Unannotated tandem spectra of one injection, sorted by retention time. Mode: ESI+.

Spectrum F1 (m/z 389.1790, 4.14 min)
112.040 9
170.118 15
173.057 32
182.117 26
194.119 53
255.135 100
256.135 10
346.204 40
347.201 9
389.177 67

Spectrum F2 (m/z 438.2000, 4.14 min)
166.126 26
184.135 66
240.161 23
258.170 38
266.210 31
284.222 30
340.250 100
341.253 28
358.260 47
420.213 36

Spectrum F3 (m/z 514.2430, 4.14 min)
145.068 31
172.073 100
214.088 34
336.156 48
436.242 36
437.230 42
447.216 50
454.252 35
485.210 48
496.260 35

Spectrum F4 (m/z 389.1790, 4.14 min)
173.063 26
182.119 41
194.117 21
212.137 12
216.107 10
247.956 12
255.135 100
346.200 22
349.045 8
389.182 42

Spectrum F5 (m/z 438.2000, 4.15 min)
100.115 20
166.125 31
184.137 100
258.171 44
266.214 63
284.220 23
338.129 16
340.253 65
358.263 39
420.215 33

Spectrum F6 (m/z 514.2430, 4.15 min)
171.110 54
172.076 61
172.084 62
196.147 45
206.026 40
209.128 40
211.132 46
436.249 100
471.245 44
496.261 54

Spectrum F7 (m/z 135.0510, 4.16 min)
77.038 58
77.043 17
79.055 9
91.049 5
91.060 10
95.051 10
106.079 11
107.050 100
108.051 5
119.048 5

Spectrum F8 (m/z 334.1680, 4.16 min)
132.084 38
174.098 27
205.170 26
206.133 33
234.112 100
234.122 37
235.128 24
252.126 76
268.066 27
334.173 23

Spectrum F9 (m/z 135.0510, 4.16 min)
77.038 38
91.049 6
91.058 12
103.053 11
107.050 100
108.051 6
115.059 6
119.052 11
120.055 11
120.075 7

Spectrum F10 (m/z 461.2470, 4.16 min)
190.129 63
192.144 55
205.085 75
208.151 57
310.235 100
310.256 81
311.239 69
364.244 56
376.122 62
446.052 99

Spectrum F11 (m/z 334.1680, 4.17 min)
121.033 16
154.079 14
183.088 15
187.081 20
215.052 24
231.069 16
234.114 100
252.125 56
275.183 12
298.193 12

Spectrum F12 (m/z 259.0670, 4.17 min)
93.069 17
109.113 12
121.027 100
121.035 44
154.124 26
156.000 12
167.085 11
171.083 20
177.068 18
213.097 22

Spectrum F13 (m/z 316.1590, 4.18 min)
121.030 3
174.092 100
175.096 8
189.095 3
216.102 19
234.112 27
234.120 11
235.118 5
259.157 3
259.170 5

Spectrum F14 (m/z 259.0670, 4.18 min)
121.030 100
133.101 16
135.088 17
137.097 16
163.084 20
167.098 20
175.002 22
177.071 17
178.132 32
213.099 39

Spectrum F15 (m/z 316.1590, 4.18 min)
174.092 100
175.097 11
189.092 5
216.103 13
216.110 4
234.115 36
235.113 6
235.124 8
245.135 4
259.167 5

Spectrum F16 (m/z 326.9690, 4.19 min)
147.046 17
156.104 19
181.068 15
182.120 15
228.073 16
253.066 16
255.068 100
281.048 42
283.063 13
310.171 17

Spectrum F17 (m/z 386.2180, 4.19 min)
83.086 22
87.048 74
119.049 29
147.042 38
156.103 100
206.125 18
286.121 31
302.164 17
308.132 15
351.163 15

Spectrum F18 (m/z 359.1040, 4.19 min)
71.059 45
104.104 40
112.112 37
134.102 39
143.138 48
149.096 39
184.135 100
185.144 67
211.136 39
233.125 41

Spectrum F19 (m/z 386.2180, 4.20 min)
87.046 29
114.092 19
135.046 13
147.041 17
147.050 18
156.103 100
157.102 15
164.075 15
368.194 24
368.228 15

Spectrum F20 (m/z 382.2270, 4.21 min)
173.137 30
218.150 46
218.174 26
290.214 100
291.217 21
316.139 22
351.150 26
364.246 38
365.202 35
365.251 61

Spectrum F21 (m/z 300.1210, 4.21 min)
93.071 20
100.075 100
100.081 62
114.092 21
121.103 31
208.007 14
214.168 20
224.101 21
226.143 16
237.147 18

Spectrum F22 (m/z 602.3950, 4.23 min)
100.113 100
133.087 15
133.094 41
250.134 18
315.193 11
330.160 15
468.150 11
504.316 11
550.252 10
602.400 14

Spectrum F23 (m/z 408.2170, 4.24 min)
133.109 86
147.045 100
220.222 36
244.154 48
262.175 46
336.233 97
337.201 45
337.224 58
390.155 46
391.204 61

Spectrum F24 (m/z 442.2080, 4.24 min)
143.081 16
167.092 17
171.072 20
171.084 16
273.124 34
293.134 15
333.150 24
343.128 16
343.140 15
360.156 100

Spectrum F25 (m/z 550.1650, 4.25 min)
104.107 14
121.034 17
135.082 100
257.079 13
275.086 20
310.078 23
318.111 29
397.863 13
421.152 36
533.229 16

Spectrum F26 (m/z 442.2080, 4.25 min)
135.077 10
135.085 11
143.079 10
273.123 22
277.103 9
333.145 9
343.137 11
360.159 100
406.207 16
424.232 10

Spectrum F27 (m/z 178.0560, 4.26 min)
77.039 9
79.057 10
90.049 25
103.053 11
103.058 22
105.072 21
118.041 65
133.066 100
161.059 9
161.066 11

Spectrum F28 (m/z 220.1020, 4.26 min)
111.044 14
111.055 24
112.077 9
116.064 11
134.036 15
136.091 11
138.058 100
159.113 14
165.066 10
202.122 9

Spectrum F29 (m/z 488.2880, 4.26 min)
104.105 23
160.077 100
259.177 15
305.145 15
322.126 29
390.113 19
390.130 22
429.147 14
444.214 15
488.286 24

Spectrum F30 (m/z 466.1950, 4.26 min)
86.095 5
104.106 82
184.073 100
184.081 63
283.247 5
368.177 5
378.147 4
407.262 5
448.205 7
466.194 5

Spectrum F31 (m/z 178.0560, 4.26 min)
77.039 16
79.054 20
90.048 22
91.056 13
103.054 18
105.071 32
118.043 51
120.059 10
133.065 100
161.057 21

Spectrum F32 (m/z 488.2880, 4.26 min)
160.073 69
160.084 33
201.138 29
305.137 77
322.133 39
322.147 31
390.122 34
427.211 29
429.120 57
429.136 100

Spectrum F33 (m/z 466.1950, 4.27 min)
104.108 69
104.114 18
149.023 11
184.074 100
185.077 6
209.122 6
327.158 6
368.183 4
429.057 5
449.175 5

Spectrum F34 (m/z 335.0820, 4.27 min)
95.067 12
149.026 13
191.000 31
191.007 15
202.104 12
215.055 100
219.008 16
237.004 22
317.235 14
318.223 14

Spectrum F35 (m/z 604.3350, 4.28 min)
89.060 89
99.043 39
131.077 69
133.088 57
177.113 71
261.133 38
305.162 100
336.061 37
526.131 50
604.339 40

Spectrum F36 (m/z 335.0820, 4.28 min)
112.111 29
137.071 15
149.028 28
215.054 100
215.063 46
218.002 16
222.166 18
235.149 19
248.066 16
253.128 16

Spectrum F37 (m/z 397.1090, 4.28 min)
93.071 12
179.126 12
188.068 14
213.024 15
219.154 18
288.927 13
295.132 22
365.112 100
379.149 28
379.251 18

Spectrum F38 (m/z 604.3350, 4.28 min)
89.060 28
133.086 77
155.078 33
177.112 35
195.135 26
199.097 26
567.821 24
586.293 21
587.341 21
604.337 100

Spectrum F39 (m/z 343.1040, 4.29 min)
92.054 16
111.087 13
112.040 15
148.041 100
148.975 13
149.024 98
149.035 25
176.966 26
220.955 95
283.103 15

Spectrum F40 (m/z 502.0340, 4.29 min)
149.028 26
236.008 15
242.007 10
251.991 14
255.066 43
279.984 25
341.982 29
385.973 100
484.220 12
485.268 10

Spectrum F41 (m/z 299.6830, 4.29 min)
114.094 100
115.093 15
115.107 14
139.083 26
149.030 14
167.160 11
206.127 13
219.082 10
227.176 11
253.024 15

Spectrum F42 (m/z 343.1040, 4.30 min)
135.090 9
148.040 14
148.051 9
149.026 71
150.034 9
176.962 21
190.049 9
220.956 100
262.112 11
303.137 8

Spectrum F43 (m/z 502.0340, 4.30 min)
149.022 17
251.988 19
255.066 35
255.080 11
269.998 21
279.987 15
341.986 51
357.027 14
385.974 100
386.981 17

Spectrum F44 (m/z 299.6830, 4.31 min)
96.082 9
112.113 8
114.091 100
141.112 18
146.099 8
148.121 8
168.145 8
182.157 13
227.177 8
282.245 11

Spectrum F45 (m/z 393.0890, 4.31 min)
122.062 12
166.050 10
168.067 10
212.056 11
250.149 14
307.118 29
311.172 8
349.128 100
350.121 10
350.136 9

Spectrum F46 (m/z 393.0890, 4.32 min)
121.087 13
212.062 24
217.952 15
241.194 21
307.124 23
311.164 19
312.174 21
349.125 100
350.132 20
350.236 14

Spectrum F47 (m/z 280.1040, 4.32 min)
93.072 11
105.067 10
108.087 13
137.099 11
186.097 14
201.053 37
202.052 100
234.185 13
235.093 12
265.113 20

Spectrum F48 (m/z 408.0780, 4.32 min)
82.039 81
172.084 100
213.125 69
234.108 81
247.135 71
317.155 64
364.121 94
365.114 78
391.112 77
391.144 69

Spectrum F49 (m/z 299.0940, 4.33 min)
114.092 100
115.083 12
141.114 25
148.123 42
157.142 15
182.154 26
196.171 13
199.178 11
210.152 12
213.198 14

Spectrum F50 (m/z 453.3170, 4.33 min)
100.112 15
209.164 34
210.149 37
210.157 13
226.193 14
336.222 16
435.333 100
436.253 13
436.333 17
436.358 12

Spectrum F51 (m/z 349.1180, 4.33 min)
112.116 13
113.080 100
114.092 21
149.022 12
173.073 15
199.097 17
204.982 50
222.093 14
261.091 66
261.103 32

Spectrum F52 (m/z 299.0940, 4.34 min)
100.112 39
114.089 100
114.096 73
126.098 23
141.117 59
148.119 23
148.127 34
174.003 28
182.156 24
210.155 34

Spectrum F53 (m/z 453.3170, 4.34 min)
204.984 22
209.174 75
210.149 27
336.227 31
337.019 18
337.225 24
371.072 27
435.333 100
436.333 24
436.354 22

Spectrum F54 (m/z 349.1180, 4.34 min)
113.079 100
114.090 13
173.073 14
204.981 31
233.131 9
247.088 17
250.093 13
261.088 15
261.097 45
267.132 8

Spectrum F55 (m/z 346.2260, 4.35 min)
60.050 64
105.074 100
145.102 69
219.106 64
227.061 60
264.132 80
265.127 60
292.243 68
298.098 54
346.229 91

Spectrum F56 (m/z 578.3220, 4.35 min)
89.060 58
103.035 19
103.040 17
133.086 28
135.106 16
147.065 17
177.108 33
177.117 100
309.188 17
535.355 19

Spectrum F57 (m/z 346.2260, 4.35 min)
60.045 42
79.056 42
107.087 49
131.086 54
133.101 42
149.023 67
155.032 56
178.118 100
258.199 66
265.123 66

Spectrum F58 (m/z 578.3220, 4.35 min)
89.059 27
89.066 18
103.038 43
133.087 100
147.066 16
177.109 20
207.125 16
219.123 15
427.156 12
505.059 12

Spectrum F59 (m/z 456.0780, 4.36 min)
121.031 5
126.131 4
200.109 6
246.113 6
277.238 7
328.193 7
356.011 5
374.025 100
375.028 18
439.264 5

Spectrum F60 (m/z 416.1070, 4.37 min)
91.055 28
91.062 7
112.111 4
163.073 11
190.089 4
191.071 100
192.073 5
223.110 4
357.019 10
398.211 4

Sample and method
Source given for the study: cover crops
Preparation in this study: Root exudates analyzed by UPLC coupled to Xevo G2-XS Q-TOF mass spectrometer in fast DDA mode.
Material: root exudate
Title: CoverCrop RootExudates LCMS/MS DDA
